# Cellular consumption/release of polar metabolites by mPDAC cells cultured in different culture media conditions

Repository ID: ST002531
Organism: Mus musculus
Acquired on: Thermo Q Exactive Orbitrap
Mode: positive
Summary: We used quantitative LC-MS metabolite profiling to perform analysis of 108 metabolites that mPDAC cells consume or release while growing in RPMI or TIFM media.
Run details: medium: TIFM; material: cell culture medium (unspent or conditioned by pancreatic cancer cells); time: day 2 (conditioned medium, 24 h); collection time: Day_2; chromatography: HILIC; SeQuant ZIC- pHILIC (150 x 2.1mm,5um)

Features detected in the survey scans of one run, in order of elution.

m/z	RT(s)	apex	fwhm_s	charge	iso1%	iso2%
423.994	284	4.1e4	5	-	-	-
141.073	286	1.0e5	5	-	-	-
268.143	286	9.3e4	17	-	-	-
211.170	286	4.9e4	80	-	-	-
210.077	286	4.6e4	15	-	-	-
159.507	286	4.3e4	12	-	-	-
354.337	287	1.1e5	90	-	-	-
168.947	287	5.0e4	74	-	-	-
234.918	287	4.5e4	30	-	-	-
165.105	287	4.4e4	16	-	-	-
196.119	287	4.4e4	18	-	-	-
270.098	288	5.9e5	17	1	14	-
168.069	288	7.0e4	47	-	-	-
152.057	288	5.2e4	15	-	-	-
112.051	288	4.6e4	16	-	-	-
163.108	288	4.2e4	31	-	-	-
324.126	289	2.1e5	16	-	-	-
142.086	289	9.9e4	22	-	-	-
137.069	289	9.4e4	15	-	-	-
148.118	289	8.6e4	85	-	-	-
119.100	289	4.8e4	13	-	-	-
238.156	289	4.3e4	63	-	-	-
180.066	291	5.0e5	16	1	13	-
146.082	291	1.5e5	19	-	-	-
162.106	291	1.3e5	15	-	-	-
327.125	291	9.9e4	18	-	-	-
186.088	291	9.4e4	88	-	-	-
424.019	291	5.4e4	7	-	-	-
326.127	291	5.1e4	18	-	-	-
140.076	292	5.8e5	15	-	-	-
182.106	292	1.5e5	12	-	-	-
136.062	293	8.6e5	16	-	-	-
142.076	293	2.7e5	16	-	-	-
158.118	293	2.2e5	14	-	-	-
135.115	293	5.0e4	82	-	-	-
104.067	293	4.8e4	8	-	-	-
164.121	294	8.4e4	21	-	-	-
191.049	294	5.6e4	13	-	-	-
141.071	294	5.2e4	12	-	-	-
221.093	295	6.8e4	18	-	-	-
196.066	295	5.7e4	11	-	-	-
258.182	295	4.3e4	15	-	-	-
134.027	297	7.0e5	12	-	-	-
120.104	297	4.7e5	6	-	-	-
206.123	297	2.2e5	13	-	-	-
147.081	297	7.3e4	85	-	-	-
212.165	297	4.5e4	24	-	-	-
540.448	297	4.2e4	82	-	-	-
288.112	297	4.2e4	7	-	-	-
156.139	298	2.8e5	18	-	-	-
229.200	298	9.9e4	90	-	-	-
264.160	298	7.3e4	46	-	-	-
159.077	298	7.3e4	16	-	-	-
354.286	298	5.9e4	34	-	-	-
137.066	298	5.1e4	13	-	-	-
136.023	298	4.8e4	5	-	-	-
104.075	298	4.3e4	11	-	-	-
388.343	299	7.2e4	10	-	-	-
325.248	299	6.6e4	59	-	-	-
244.141	299	6.0e4	14	-	-	-
423.982	300	1.2e5	7	-	-	-
251.131	300	1.0e5	11	-	-	-
240.171	300	9.5e4	7	-	-	-
208.128	300	8.9e4	86	-	-	-
201.088	300	7.7e4	48	-	-	-
648.463	300	7.1e4	19	-	-	-
120.056	300	5.4e4	81	-	-	-
614.484	300	5.1e4	10	-	-	-
267.208	301	7.4e4	12	-	-	-
391.962	301	6.4e4	12	-	-	-
243.104	301	5.7e4	7	-	-	-
142.134	301	4.9e4	29	-	-	-
217.119	303	9.4e4	11	-	-	-
159.445	303	8.8e4	6	-	-	-
408.369	303	8.7e4	8	-	-	-
188.437	303	8.2e4	6	-	-	-
157.170	303	6.2e4	10	-	-	-
163.076	303	5.2e4	11	-	-	-
141.066	304	2.9e5	16	-	-	-
159.503	304	2.2e5	14	-	-	-
144.102	304	1.5e5	29	-	-	-
107.608	304	8.6e4	5	-	-	-
86.071	305	8.9e5	7	-	-	-
114.076	305	7.6e5	5	-	-	-
237.197	305	4.3e5	113	-	-	-
638.032	305	2.2e5	8	-	-	-
662.513	305	1.7e5	16	-	-	-
159.448	305	1.5e5	17	-	-	-
400.888	305	1.4e5	41	-	-	-
138.066	305	1.0e5	8	-	-	-
350.419	305	9.8e4	8	-	-	-
114.061	306	9.6e5	7	-	-	-
74.097	306	8.7e5	227	-	-	-
114.050	306	4.7e5	14	-	-	-
117.089	306	4.4e5	6	-	-	-
159.507	306	3.4e5	6	-	-	-
128.954	306	3.2e5	57	-	-	-
91.113	306	2.7e5	64	-	-	-
199.181	306	2.1e5	136	-	-	-
115.618	306	1.1e5	15	-	-	-
84.064	306	1.1e5	26	-	-	-
162.562	306	9.8e4	19	-	-	-
102.128	306	9.6e4	30	-	-	-
137.052	306	9.3e4	11	-	-	-
102.889	306	8.1e4	11	-	-	-
202.108	307	7.6e5	17	-	-	-
647.459	307	1.7e5	36	1	50	-
499.386	307	1.6e5	12	-	-	-
523.469	307	1.5e5	14	-	-	-
99.043	307	1.3e5	14	-	-	-
469.808	307	1.3e5	8	-	-	-
250.888	307	1.3e5	8	-	-	-
506.434	307	1.2e5	15	-	-	-
94.785	307	1.2e5	13	-	-	-
287.220	307	1.2e5	15	-	-	-
411.563	307	1.2e5	17	-	-	-
360.172	307	1.1e5	14	-	-	-
128.710	307	1.1e5	12	-	-	-
271.363	307	1.1e5	18	-	-	-
211.765	307	1.0e5	15	-	-	-
146.713	307	1.0e5	15	-	-	-
152.945	307	1.0e5	13	-	-	-
197.556	307	1.0e5	31	-	-	-
81.562	307	9.2e4	14	-	-	-
79.115	307	8.4e4	14	-	-	-
86.420	307	8.2e4	21	-	-	-
93.019	307	8.1e4	14	-	-	-
90.042	307	7.8e4	12	-	-	-
155.093	309	7.2e5	17	-	-	-
352.199	309	7.2e5	21	1	18	-
231.142	309	4.1e5	11	-	-	-
212.140	309	3.3e5	51	-	-	-
325.155	309	3.1e5	25	-	-	-
184.097	309	3.0e5	19	-	-	-
234.205	309	2.6e5	29	-	-	-
336.196	309	2.3e5	14	-	-	-
528.272	309	2.1e5	12	-	-	-
865.317	309	2.1e5	12	-	-	-
249.108	309	1.9e5	10	-	-	-
158.112	309	1.6e5	15	-	-	-
438.380	309	1.4e5	32	-	-	-
394.353	309	1.4e5	20	-	-	-
262.145	309	1.4e5	131	-	-	-
168.776	309	1.3e5	15	-	-	-
384.584	309	1.3e5	15	-	-	-
700.628	309	1.3e5	115	-	-	-
144.157	309	1.3e5	13	-	-	-
165.625	309	1.2e5	17	-	-	-
98.831	309	1.1e5	11	-	-	-
184.731	309	1.1e5	21	-	-	-
322.911	309	1.1e5	46	-	-	-
341.255	309	1.1e5	19	-	-	-
192.273	309	1.1e5	16	-	-	-
220.133	309	1.0e5	41	-	-	-
301.951	309	1.0e5	18	-	-	-
229.139	309	9.9e4	8	-	-	-
98.002	309	9.8e4	8	-	-	-
105.999	309	9.7e4	12	-	-	-
74.245	309	8.8e4	10	-	-	-
72.399	309	8.7e4	14	-	-	-
173.116	309	8.6e4	19	-	-	-
85.208	309	8.1e4	12	-	-	-
72.699	309	7.9e4	12	-	-	-
97.533	309	6.8e4	33	-	-	-
89.090	310	3.3e5	11	-	-	-
523.460	310	2.0e5	15	-	-	-
177.075	310	1.7e5	16	-	-	-
294.448	310	1.4e5	17	-	-	-
238.181	310	1.4e5	68	-	-	-
350.415	310	1.3e5	29	-	-	-
753.798	310	1.3e5	17	-	-	-
159.566	310	1.3e5	12	-	-	-
188.445	310	1.3e5	15	-	-	-
89.079	310	1.3e5	19	-	-	-
246.243	310	1.3e5	12	-	-	-
99.431	310	1.2e5	12	-	-	-
212.150	310	1.2e5	25	-	-	-
586.853	310	1.2e5	14	-	-	-
152.023	310	1.1e5	13	-	-	-
119.329	310	1.1e5	18	-	-	-
149.337	310	1.1e5	19	-	-	-
320.607	310	1.0e5	12	-	-	-
158.611	310	9.7e4	21	-	-	-
264.963	310	9.6e4	11	-	-	-
239.149	310	9.6e4	12	-	-	-
130.864	310	9.4e4	10	-	-	-
115.985	310	9.3e4	6	-	-	-
192.160	310	8.7e4	23	-	-	-
88.810	310	8.7e4	13	-	-	-
82.646	310	8.4e4	8	-	-	-
541.363	310	8.4e4	16	-	-	-
74.852	310	8.1e4	15	-	-	-
85.261	310	8.1e4	30	-	-	-
81.207	310	7.1e4	11	-	-	-
80.151	310	6.3e4	8	-	-	-
451.402	311	7.7e5	18	1	27	-
139.067	311	2.9e5	18	-	-	-
228.145	311	2.7e5	15	-	-	-
166.073	311	2.6e5	24	-	-	-
342.208	311	2.3e5	15	-	-	-
454.420	311	2.1e5	14	-	-	-
424.008	311	1.9e5	17	-	-	-
335.031	311	1.8e5	7	-	-	-
158.031	311	1.7e5	16	-	-	-
117.102	311	1.7e5	11	-	-	-
482.406	311	1.6e5	31	-	-	-
324.092	311	1.5e5	19	-	-	-
332.186	311	1.5e5	48	-	-	-
300.279	311	1.5e5	13	-	-	-
159.563	311	1.3e5	16	-	-	-
129.103	311	1.2e5	49	-	-	-
92.482	311	1.2e5	17	-	-	-
586.863	311	1.1e5	13	-	-	-
256.782	311	1.0e5	14	-	-	-
395.817	311	8.7e4	17	-	-	-
89.217	311	8.6e4	18	-	-	-
85.212	311	8.3e4	14	-	-	-
96.145	311	7.6e4	15	-	-	-
74.235	311	5.5e4	12	-	-	-
207.125	312	8.2e5	196	-	-	-
118.082	312	7.4e5	14	-	-	-
228.173	312	4.6e5	17	-	-	-
183.116	312	3.6e5	14	-	-	-
218.139	312	2.4e5	17	-	-	-
246.115	312	1.8e5	14	-	-	-
177.069	312	1.5e5	11	-	-	-
290.270	312	1.4e5	47	-	-	-
216.328	312	1.3e5	17	-	-	-
74.228	312	8.6e4	6	-	-	-
111.506	312	7.4e4	19	-	-	-
324.244	313	2.7e5	82	-	-	-
400.245	313	2.4e5	54	-	-	-
355.217	313	1.6e5	19	-	-	-
161.097	313	1.1e5	16	-	-	-
117.096	313	9.2e4	7	-	-	-
78.099	313	5.1e4	7	-	-	-
117.091	314	3.5e5	8	-	-	-
218.176	314	2.9e5	21	-	-	-
358.155	314	1.6e5	13	-	-	-
251.131	314	1.5e5	12	-	-	-
350.327	314	1.2e5	17	-	-	-
89.071	314	1.1e5	8	-	-	-
383.219	314	9.4e4	29	-	-	-
228.099	314	9.0e4	12	-	-	-
310.238	314	8.9e4	12	-	-	-
242.101	316	6.9e5	26	1	16	-
170.118	316	1.0e5	25	-	-	-
366.153	317	1.8e5	11	-	-	-
184.108	317	8.6e4	29	-	-	-
437.022	317	5.9e4	19	-	-	-
163.076	318	5.4e4	6	-	-	-
423.999	319	1.4e5	23	-	-	-
246.099	319	8.9e4	10	-	-	-
225.124	320	8.8e4	30	-	-	-
199.170	320	8.6e4	29	-	-	-
326.197	320	8.1e4	20	-	-	-
304.301	320	7.9e4	20	-	-	-
144.066	320	5.9e4	8	-	-	-
103.054	322	2.2e5	6	-	-	-
158.118	322	1.6e5	17	-	-	-
227.085	322	1.5e5	8	-	-	-
204.124	322	1.1e5	32	-	-	-
222.149	322	1.1e5	18	-	-	-
189.149	322	9.0e4	30	-	-	-
189.124	322	8.8e4	25	-	-	-
172.153	322	8.7e4	19	-	-	-
385.327	322	5.5e4	8	-	-	-
245.096	323	6.4e5	16	-	-	-
198.088	323	4.0e5	17	-	-	-
131.091	323	2.7e5	16	-	-	-
210.051	323	2.4e5	18	-	-	-
244.192	323	2.2e5	14	-	-	-
146.118	323	1.5e5	17	-	-	-
213.160	323	1.1e5	10	-	-	-
214.181	323	8.5e4	28	-	-	-
127.123	323	8.2e4	12	-	-	-
256.176	323	8.1e4	6	-	-	-
158.093	323	7.1e4	16	-	-	-
135.123	323	6.4e4	11	-	-	-
153.142	324	3.1e5	14	-	-	-
244.064	324	1.5e5	19	-	-	-
828.733	324	1.2e5	16	-	-	-
164.067	324	1.1e5	41	-	-	-
240.171	324	9.2e4	20	-	-	-
188.440	324	9.1e4	12	-	-	-
100.076	324	8.6e4	19	-	-	-
82.048	324	8.5e4	14	-	-	-
271.361	324	7.9e4	14	-	-	-
822.687	324	7.6e4	20	-	-	-
250.989	324	7.4e4	24	-	-	-
256.782	324	7.2e4	16	-	-	-
108.069	324	6.8e4	16	-	-	-
205.906	324	6.1e4	14	-	-	-
410.175	325	2.5e5	11	-	-	-
186.088	325	1.7e5	30	-	-	-
638.017	325	1.6e5	12	-	-	-
77.039	325	1.5e5	10	-	-	-
335.005	325	1.4e5	5	-	-	-
298.115	325	1.4e5	12	-	-	-
385.198	325	1.1e5	13	-	-	-
459.286	325	1.0e5	13	-	-	-
212.129	325	9.4e4	29	-	-	-
174.076	325	9.3e4	17	-	-	-
300.202	325	8.5e4	22	-	-	-
98.821	325	8.1e4	6	-	-	-
149.024	325	8.1e4	28	-	-	-
264.962	325	8.0e4	22	-	-	-
468.391	325	7.8e4	25	-	-	-
548.299	325	7.7e4	18	-	-	-
245.150	325	7.7e4	25	-	-	-
150.077	325	7.6e4	22	-	-	-
329.140	325	6.6e4	11	-	-	-
216.124	325	6.0e4	20	-	-	-
227.562	325	5.7e4	6	-	-	-
85.208	325	5.4e4	11	-	-	-
75.486	325	4.5e4	13	-	-	-
241.155	326	5.7e5	224	-	-	-
118.065	326	4.8e5	13	-	-	-
103.054	326	3.4e5	10	-	-	-
174.113	326	1.7e5	17	-	-	-
91.054	326	1.6e5	13	-	-	-
176.093	326	1.4e5	25	-	-	-
212.106	326	1.4e5	8	-	-	-
282.101	326	1.3e5	14	-	-	-
168.069	326	1.3e5	20	-	-	-
331.166	326	1.3e5	8	-	-	-
309.135	326	1.2e5	17	-	-	-
107.050	326	1.1e5	16	-	-	-
172.076	326	1.1e5	16	-	-	-
662.505	326	1.1e5	17	-	-	-
364.343	326	8.3e4	14	-	-	-
79.054	326	7.9e4	11	-	-	-
194.103	326	7.2e4	20	-	-	-
395.816	326	6.6e4	12	-	-	-
103.956	326	5.7e4	28	-	-	-
108.151	326	5.3e4	13	-	-	-
103.912	326	5.2e4	8	-	-	-
98.805	326	4.9e4	8	-	-	-
94.785	326	4.8e4	11	-	-	-
125.920	326	4.2e4	5	-	-	-
128.108	328	6.1e5	16	-	-	-
131.050	328	5.7e5	16	-	-	-
377.175	328	5.7e5	11	1	17	-
132.066	328	4.7e5	16	-	-	-
137.083	328	2.2e5	16	-	-	-
371.033	328	1.5e5	16	-	-	-
865.313	328	1.2e5	23	-	-	-
90.055	328	1.2e5	13	-	-	-
263.136	328	1.0e5	13	-	-	-
392.289	328	9.7e4	35	-	-	-
168.077	328	9.2e4	18	-	-	-
259.191	328	9.0e4	30	-	-	-
152.945	328	7.7e4	11	-	-	-
192.139	328	7.2e4	25	-	-	-
122.097	328	6.9e4	7	-	-	-
250.043	328	6.9e4	22	-	-	-
170.129	328	6.5e4	26	-	-	-
272.151	328	6.4e4	19	-	-	-
161.108	328	6.1e4	16	-	-	-
150.225	328	5.5e4	12	-	-	-
404.219	329	8.9e5	16	1	27	10
190.087	329	7.3e5	16	-	-	-
503.422	329	2.7e5	14	1	35	-
166.068	329	2.6e5	13	-	-	-
315.159	329	2.0e5	14	-	-	-
454.121	329	1.7e5	10	-	-	-
257.170	329	1.5e5	14	-	-	-
449.011	329	1.4e5	12	-	-	-
213.094	329	1.0e5	16	-	-	-
222.098	329	8.2e4	12	-	-	-
236.165	329	8.0e4	22	-	-	-
204.107	329	7.7e4	12	-	-	-
222.113	329	7.2e4	23	-	-	-
478.147	329	7.2e4	8	-	-	-
113.035	329	6.8e4	16	-	-	-
121.078	329	6.6e4	5	-	-	-
192.273	329	6.1e4	11	-	-	-
188.451	329	5.8e4	8	-	-	-
320.606	329	5.4e4	10	-	-	-
82.647	329	4.9e4	13	-	-	-
214.092	330	8.5e5	19	-	-	-
234.078	330	6.7e5	17	1	9	-
167.084	330	5.8e5	16	-	-	-
144.081	330	3.6e5	13	-	-	-
245.077	330	2.1e5	14	-	-	-
135.076	330	1.2e5	13	-	-	-
242.158	330	9.4e4	16	-	-	-
335.023	330	8.7e4	10	-	-	-
244.119	330	8.6e4	28	-	-	-
283.166	330	7.7e4	16	-	-	-
148.076	330	5.7e4	11	-	-	-
121.251	330	4.8e4	7	-	-	-
99.431	330	4.7e4	14	-	-	-
149.060	331	5.3e5	17	1	13	-
277.200	331	2.2e5	137	-	-	-
237.137	331	1.8e5	17	-	-	-
354.337	331	1.5e5	11	-	-	-
212.088	331	1.4e5	8	-	-	-
526.433	331	1.3e5	14	-	-	-
158.082	331	1.2e5	26	-	-	-
